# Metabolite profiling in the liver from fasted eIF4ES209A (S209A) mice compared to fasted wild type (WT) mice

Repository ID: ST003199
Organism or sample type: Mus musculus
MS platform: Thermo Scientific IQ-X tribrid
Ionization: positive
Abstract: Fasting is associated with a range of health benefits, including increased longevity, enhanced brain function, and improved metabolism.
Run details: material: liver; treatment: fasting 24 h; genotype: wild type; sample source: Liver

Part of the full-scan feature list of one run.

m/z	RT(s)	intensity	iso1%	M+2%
89.060	128	2.4e5	-	-
588.366	128	2.0e5	-	-
422.239	128	2.0e5	-	-
432.384	128	1.9e5	-	-
410.291	128	1.8e5	-	-
191.103	128	1.8e5	-	-
387.202	128	1.5e5	-	-
262.165	128	1.4e5	-	-
103.087	128	1.3e5	-	-
238.144	128	1.2e5	-	-
225.135	128	1.1e5	-	-
231.134	128	1.1e5	-	-
848.457	128	1.0e5	-	-
133.086	128	9.6e4	-	-
834.442	128	9.2e4	-	-
296.135	128	9.0e4	-	-
166.086	128	7.9e4	-	-
122.071	128	7.5e4	-	-
213.113	128	6.0e4	-	-
531.311	128	5.3e4	-	-
242.175	128	4.5e4	-	-
294.155	130	5.2e5	-	-
267.134	130	5.0e5	-	-
304.158	130	4.5e5	-	-
144.066	130	4.4e5	-	-
132.102	130	4.3e5	-	-
302.233	130	4.0e5	-	-
127.112	130	3.3e5	-	-
549.321	130	3.3e5	30	-
172.097	130	3.2e5	-	-
223.108	130	3.1e5	-	-
353.220	130	3.0e5	-	-
365.193	130	3.0e5	-	-
347.172	130	2.8e5	-	-
127.087	130	2.7e5	-	-
327.101	130	2.5e5	-	-
600.375	130	2.4e5	-	-
564.295	130	2.3e5	-	-
428.301	130	2.1e5	-	-
326.208	130	2.1e5	-	-
169.134	130	1.9e5	-	-
244.154	130	1.9e5	-	-
380.257	130	1.9e5	-	-
312.217	130	1.9e5	-	-
514.284	130	1.8e5	-	-
532.295	130	1.7e5	-	-
259.173	130	1.5e5	-	-
242.139	130	1.5e5	-	-
120.081	130	1.4e5	-	-
308.091	130	1.4e5	-	-
206.085	130	1.4e5	-	-
602.390	130	1.4e5	-	-
583.281	130	1.3e5	-	-
100.076	130	1.3e5	-	-
231.124	130	1.3e5	-	-
210.080	130	1.3e5	-	-
245.150	130	8.6e4	-	-
188.074	130	8.4e4	-	-
260.149	130	8.2e4	-	-
272.161	130	8.0e4	-	-
761.303	130	7.6e4	-	-
242.284	130	6.0e4	-	-
209.154	130	5.9e4	-	-
147.055	130	5.6e4	-	-
433.332	130	5.4e4	-	-
202.144	130	5.3e4	-	-
583.325	130	4.4e4	-	-
184.097	130	4.3e4	-	-
211.108	130	4.2e4	-	-
95.086	130	4.2e4	-	-
766.535	130	4.2e4	-	-
206.139	131	5.4e5	-	-
170.118	131	5.0e5	-	-
358.259	131	4.1e5	22	-
257.157	131	3.5e5	-	-
162.058	131	2.1e5	-	-
188.128	131	1.9e5	-	-
286.176	131	1.5e5	-	-
357.214	131	1.4e5	-	-
204.123	131	1.3e5	-	-
146.081	131	1.2e5	-	-
327.141	131	1.0e5	-	-
287.233	131	9.5e4	-	-
161.071	131	9.1e4	-	-
462.395	131	8.6e4	-	-
577.281	131	7.6e4	-	-
186.113	131	7.3e4	-	-
137.071	131	7.1e4	-	-
125.082	131	5.9e4	-	-
162.112	131	5.2e4	-	-
258.110	133	2.4e5	-	-
112.051	133	2.1e5	-	-
183.113	133	1.5e5	-	-
256.075	133	1.2e5	-	-
248.164	133	8.9e4	-	-
303.145	133	6.6e4	-	-
168.113	133	5.2e4	-	-
572.343	133	4.4e4	-	-
286.202	134	1.0e5	-	-
193.002	134	7.7e4	-	-
212.083	134	5.6e4	-	-
186.129	134	4.5e4	-	-
125.071	136	3.5e5	-	-
320.128	136	6.1e4	-	-
90.091	137	5.1e5	-	-
118.086	137	1.7e5	-	-
613.283	139	2.9e5	30	-
212.105	139	5.8e4	-	-
102.055	141	4.8e5	-	-
113.071	144	1.5e5	-	-
134.060	144	1.4e5	-	-
274.202	145	4.4e5	17	-
191.103	145	1.5e5	-	-
188.067	145	1.4e5	-	-
214.253	145	1.3e5	-	-
123.039	145	1.3e5	-	-
123.044	145	1.1e5	-	-
181.097	145	4.6e4	-	-
604.327	147	4.6e5	34	-
85.076	147	3.1e5	-	-
96.044	147	1.9e5	-	-
84.044	147	1.1e5	-	-
177.087	147	1.0e5	-	-
119.061	147	9.2e4	-	-
148.087	147	5.3e4	-	-
78.034	147	5.2e4	-	-
288.039	147	5.1e4	-	-
274.023	147	5.0e4	-	-
351.177	147	4.8e4	-	-
213.093	147	4.4e4	-	-
405.200	147	4.4e4	-	-
80.049	148	5.1e5	-	-
332.244	148	2.4e5	15	-
509.185	148	2.1e5	-	-
79.042	148	1.7e5	-	-
286.177	148	1.2e5	-	-
97.040	148	1.1e5	-	-
173.092	148	6.3e4	-	-
318.167	148	5.3e4	-	-
336.193	148	5.2e4	-	-
323.197	148	4.4e4	-	-
253.127	148	4.3e4	-	-
150.058	150	1.9e5	-	-
123.069	150	1.5e5	-	-
72.081	150	1.5e5	-	-
123.415	150	8.3e4	-	-
122.697	150	8.1e4	-	-
251.106	150	5.6e4	-	-
371.251	150	4.8e4	-	-
304.158	151	1.0e5	-	-
158.096	151	7.7e4	-	-
154.086	154	2.8e5	-	-
150.058	154	2.7e5	-	-
175.048	154	5.9e4	-	-
305.161	156	5.5e5	16	-
282.120	156	2.0e5	14	-
177.066	156	9.8e4	-	-
136.039	156	7.6e4	-	-
132.048	156	4.0e4	-	-
206.048	157	2.0e5	-	-
130.050	157	9.1e4	-	-
148.097	157	8.7e4	-	-
153.072	157	8.6e4	-	-
100.022	157	7.7e4	-	-
183.077	157	6.0e4	-	-
402.286	157	4.6e4	-	-
294.145	159	2.0e5	14	-
201.124	159	1.1e5	-	-
186.113	159	6.5e4	-	-
303.146	159	5.7e4	-	-
430.223	159	5.5e4	-	-
192.069	159	4.2e4	-	-
150.055	160	4.2e5	10	-
221.096	160	3.3e5	9	-
236.095	160	2.4e5	9	-
235.119	160	1.8e5	-	-
320.128	160	1.2e5	-	-
322.107	160	1.2e5	-	-
127.087	160	7.3e4	-	-
302.233	160	6.2e4	-	-
220.064	160	6.0e4	-	-
224.059	160	5.4e4	-	-
333.156	160	5.0e4	-	-
244.264	160	4.4e4	-	-
448.379	160	4.2e4	-	-
316.187	160	4.1e4	-	-
231.142	162	2.0e5	15	-
154.098	162	1.9e5	-	-
247.112	162	1.8e5	13	-
160.043	162	6.0e4	-	-
263.103	162	4.9e4	-	-
577.282	162	4.8e4	-	-
122.027	162	4.7e4	-	-
126.091	162	4.4e4	-	-
259.129	163	1.5e5	-	-
209.102	163	1.3e5	-	-
232.129	163	9.6e4	-	-
302.150	163	8.3e4	-	-
213.124	163	7.2e4	-	-
391.209	163	4.0e4	-	-
